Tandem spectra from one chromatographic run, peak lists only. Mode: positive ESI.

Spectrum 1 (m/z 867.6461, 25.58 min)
417.2056: 5.5 | 431.1848: 16.1 | 431.2222: 5.1 | 432.2307: 3.8 | 433.2008: 3.1 | 433.2381: 22.7 | 434.2457: 4.2 | 444.1913: 3.0 | 445.2002: 21.3 | 445.2372: 4.2 |
446.2095: 9.8 | 447.2167: 12.2 | 448.2236: 3.1 | 459.2170: 46.2 | 460.2244: 48.6 | 461.2321: 31.0 | 462.2388: 2.9 | 473.2318: 10.6 | 474.2389: 2.9 | 476.2194: 3.3 |
476.2560: 4.2 | 487.2483: 3.4 | 488.2563: 3.0 | 491.2436: 3.4 | 505.2225: 16.0 | 505.2614: 3.5 | 519.2366: 3.7 | 533.2534: 43.9 | 534.2582: 5.4 | 591.2607: 3.2 |
592.2656: 16.3 | 593.2747: 100.0 | 594.2783: 5.6 | 867.6464: 22.9

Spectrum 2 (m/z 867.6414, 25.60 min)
417.2072: 4.5 | 431.1859: 13.7 | 431.2232: 3.8 | 432.1924: 4.8 | 432.2314: 3.7 | 433.2374: 16.9 | 445.2019: 18.4 | 446.2088: 13.1 | 447.2186: 7.8 | 459.2167: 28.1 |
460.2243: 40.7 | 461.2326: 28.7 | 473.2321: 5.8 | 474.2410: 4.4 | 477.2295: 3.5 | 505.2221: 15.4 | 533.2542: 37.7 | 534.2577: 3.5 | 591.2578: 3.8 | 592.2664: 18.8 |
593.2745: 100.0 | 594.2774: 8.1 | 867.6461: 38.9

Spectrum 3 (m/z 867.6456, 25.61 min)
431.1859: 9.2 | 431.2229: 4.4 | 432.2309: 4.6 | 433.2380: 14.8 | 445.2025: 14.3 | 446.2091: 6.3 | 447.2173: 9.6 | 459.2169: 30.0 | 460.2258: 36.1 | 461.2325: 24.7 |
473.2331: 6.2 | 477.2301: 3.7 | 505.2224: 12.6 | 519.2391: 4.5 | 533.2542: 30.9 | 591.2595: 4.7 | 592.2673: 18.1 | 593.2754: 100.0 | 594.2794: 6.0 | 867.6463: 45.2

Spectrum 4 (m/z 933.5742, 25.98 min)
420.2317: 5.5 | 421.2384: 8.3 | 433.2387: 5.3 | 465.2280: 45.5 | 466.2303: 11.5 | 479.2452: 9.6 | 487.2112: 6.0 | 488.2200: 13.2 | 489.2236: 7.9 | 501.2285: 5.7 |
503.2444: 54.5 | 504.2449: 18.6 | 901.5467: 20.1 | 902.5504: 8.2 | 903.5496: 5.4 | 933.5732: 100.0

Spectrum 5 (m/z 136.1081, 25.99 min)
77.0387: 32.2 | 106.0649: 34.2 | 120.0811: 76.8 | 121.0885: 100.0 | 122.0838: 26.8 | 134.0959: 29.2

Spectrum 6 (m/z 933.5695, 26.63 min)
445.2015: 5.1 | 460.2266: 4.9 | 465.2281: 15.8 | 466.2305: 7.7 | 473.1976: 6.5 | 488.2204: 14.3 | 503.2433: 100.0 | 504.2468: 34.2 | 621.2692: 9.6 | 931.5543: 4.8 |
933.5715: 14.4

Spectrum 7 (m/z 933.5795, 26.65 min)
460.2249: 5.6 | 465.2291: 17.7 | 466.2312: 5.5 | 473.1977: 8.5 | 488.2191: 14.0 | 489.2230: 5.4 | 503.2439: 100.0 | 504.2464: 31.1 | 505.2497: 7.6 | 621.2675: 5.8 |
933.5729: 17.8

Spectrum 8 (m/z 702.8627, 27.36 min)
90.9766: 34.9 | 158.9640: 12.1 | 226.9512: 100.0 | 227.9546: 3.8 | 288.9215: 3.2 | 294.9388: 10.3 | 362.9257: 22.3 | 430.9127: 5.7

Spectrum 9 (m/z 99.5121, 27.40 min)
55.9345: 8.3 | 57.9346: 13.7 | 59.9301: 10.1 | 68.9940: 4.9 | 72.9370: 45.0 | 74.9371: 5.3 | 77.9988: 36.4 | 78.9989: 20.0 | 79.9965: 7.3 | 81.9373: 21.7 |
82.9966: 12.8 | 84.9936: 4.7 | 87.0041: 100.0 | 88.0040: 39.2 | 89.0019: 15.3 | 96.0094: 18.8 | 97.0094: 29.6 | 98.0062: 11.4

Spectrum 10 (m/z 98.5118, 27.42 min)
55.9343: 9.2 | 57.9345: 5.0 | 59.9301: 3.1 | 68.9934: 5.7 | 70.9413: 2.5 | 72.9370: 37.2 | 74.9372: 2.1 | 77.9986: 38.4 | 78.9990: 5.6 | 81.9373: 21.0 |
82.9963: 14.5 | 83.9971: 2.4 | 86.0062: 4.6 | 87.0039: 100.0 | 88.0040: 18.9 | 89.0017: 6.1 | 90.9480: 3.4 | 95.9533: 2.2 | 96.0091: 19.2 | 96.9996: 2.7 |
97.0093: 13.3

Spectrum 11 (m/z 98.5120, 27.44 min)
55.9343: 7.9 | 57.9346: 3.6 | 68.9933: 5.3 | 70.9418: 2.2 | 72.9370: 38.7 | 73.9371: 1.4 | 74.9371: 1.5 | 77.9988: 40.0 | 78.9988: 7.1 | 79.9966: 1.9 |
81.9374: 19.7 | 82.9965: 16.9 | 83.9964: 2.9 | 86.0066: 5.4 | 87.0040: 100.0 | 88.0041: 13.5 | 89.0024: 3.0 | 90.9474: 1.8 | 95.9532: 2.5 | 96.0093: 16.1 |
96.9998: 3.0 | 97.0098: 7.4

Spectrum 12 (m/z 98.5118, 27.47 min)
55.9342: 5.6 | 57.9349: 1.7 | 68.9934: 6.7 | 70.9420: 1.0 | 72.9369: 25.5 | 73.9375: 1.2 | 77.0012: 2.1 | 77.9985: 40.8 | 78.9989: 4.4 | 81.9374: 13.5 |
82.9963: 23.7 | 83.9961: 1.2 | 86.0062: 4.0 | 87.0038: 100.0 | 88.0039: 8.9 | 89.0018: 2.2 | 90.9473: 1.5 | 95.0119: 1.3 | 95.9528: 1.4 | 96.0092: 14.9 |
96.9997: 2.9 | 97.0092: 5.5

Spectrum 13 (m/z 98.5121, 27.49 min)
55.9343: 3.7 | 57.9348: 1.1 | 68.9933: 6.6 | 70.9419: 1.7 | 72.9369: 27.4 | 77.0008: 1.9 | 77.9987: 47.1 | 78.9990: 3.2 | 81.9373: 12.8 | 81.9989: 1.6 |
82.9964: 23.7 | 86.0064: 5.0 | 87.0039: 100.0 | 88.0040: 5.7 | 89.0019: 2.3 | 90.9475: 2.6 | 96.0093: 16.4 | 96.9997: 4.8 | 97.0093: 3.9

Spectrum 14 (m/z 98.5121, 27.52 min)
55.9347: 2.9 | 68.9936: 6.4 | 70.9417: 1.3 | 72.9372: 24.0 | 77.0011: 2.2 | 77.9988: 48.1 | 78.9993: 3.0 | 81.9374: 14.6 | 81.9990: 1.2 | 82.9965: 21.2 |
83.9964: 1.2 | 86.0064: 3.5 | 87.0041: 100.0 | 88.0049: 3.4 | 90.9479: 2.2 | 95.0117: 1.0 | 95.9529: 1.1 | 96.0095: 18.4 | 96.9996: 3.7 | 97.0093: 2.9

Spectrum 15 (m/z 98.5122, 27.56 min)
55.9344: 5.2 | 68.9936: 4.9 | 70.9416: 1.3 | 72.9371: 28.1 | 77.0012: 2.9 | 77.9988: 43.8 | 78.9991: 2.4 | 81.9376: 13.9 | 82.9965: 15.7 | 86.0064: 4.2 |
87.0041: 100.0 | 88.0045: 4.8 | 89.0022: 1.7 | 90.9480: 2.8 | 95.0123: 1.5 | 95.9531: 1.3 | 96.0096: 16.7 | 96.9998: 2.4 | 97.0094: 2.4

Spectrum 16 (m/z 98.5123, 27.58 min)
55.9344: 8.0 | 57.9347: 2.1 | 68.9934: 5.8 | 70.9415: 1.7 | 72.9370: 38.5 | 77.9986: 37.4 | 78.9988: 1.8 | 81.9374: 20.1 | 82.9963: 14.0 | 83.9969: 1.5 |
86.0064: 4.4 | 87.0040: 100.0 | 88.0041: 4.6 | 90.9477: 2.8 | 95.9530: 2.2 | 96.0094: 18.6 | 96.9996: 3.3 | 97.0093: 5.0

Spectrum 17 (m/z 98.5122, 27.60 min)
55.9344: 4.7 | 68.9934: 7.5 | 70.9421: 1.5 | 72.9370: 24.7 | 77.0010: 2.8 | 77.9987: 47.1 | 78.9989: 2.4 | 81.9373: 15.9 | 81.9990: 1.6 | 82.9963: 22.7 |
86.0062: 5.9 | 87.0040: 100.0 | 88.0042: 5.9 | 89.0021: 1.3 | 90.9480: 1.6 | 95.9536: 1.1 | 96.0094: 15.7 | 96.9996: 4.0 | 97.0098: 3.9

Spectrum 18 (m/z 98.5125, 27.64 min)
55.9344: 4.4 | 68.9935: 6.2 | 70.9418: 1.5 | 72.9371: 27.1 | 77.0014: 1.7 | 77.9988: 41.3 | 78.9991: 1.5 | 81.9373: 15.2 | 81.9990: 1.3 | 82.9967: 18.3 |
86.0065: 4.8 | 87.0041: 100.0 | 88.0044: 5.0 | 90.9478: 2.4 | 95.0119: 1.3 | 96.0095: 20.5 | 97.0002: 3.2 | 97.0097: 3.7

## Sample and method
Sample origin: Pseudo-nitzschia multistriata
Acquired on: Bruker Daltonics maXis series
Study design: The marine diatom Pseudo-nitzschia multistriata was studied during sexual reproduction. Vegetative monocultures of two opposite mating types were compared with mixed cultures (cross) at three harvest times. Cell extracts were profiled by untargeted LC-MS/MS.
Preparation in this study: Cells filtered, lyophilized, sequentially extracted with dichloromethane, dichloromethane:methanol 1:1 and methanol; C18 UPLC, water/acetonitrile with formic acid, positive ESI, Bruker maXis QToF data-dependent MS/MS.
Sample: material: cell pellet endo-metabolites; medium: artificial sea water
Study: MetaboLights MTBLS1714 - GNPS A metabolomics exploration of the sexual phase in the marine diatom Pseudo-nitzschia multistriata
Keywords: GNPS Metabolomics MetaboLights
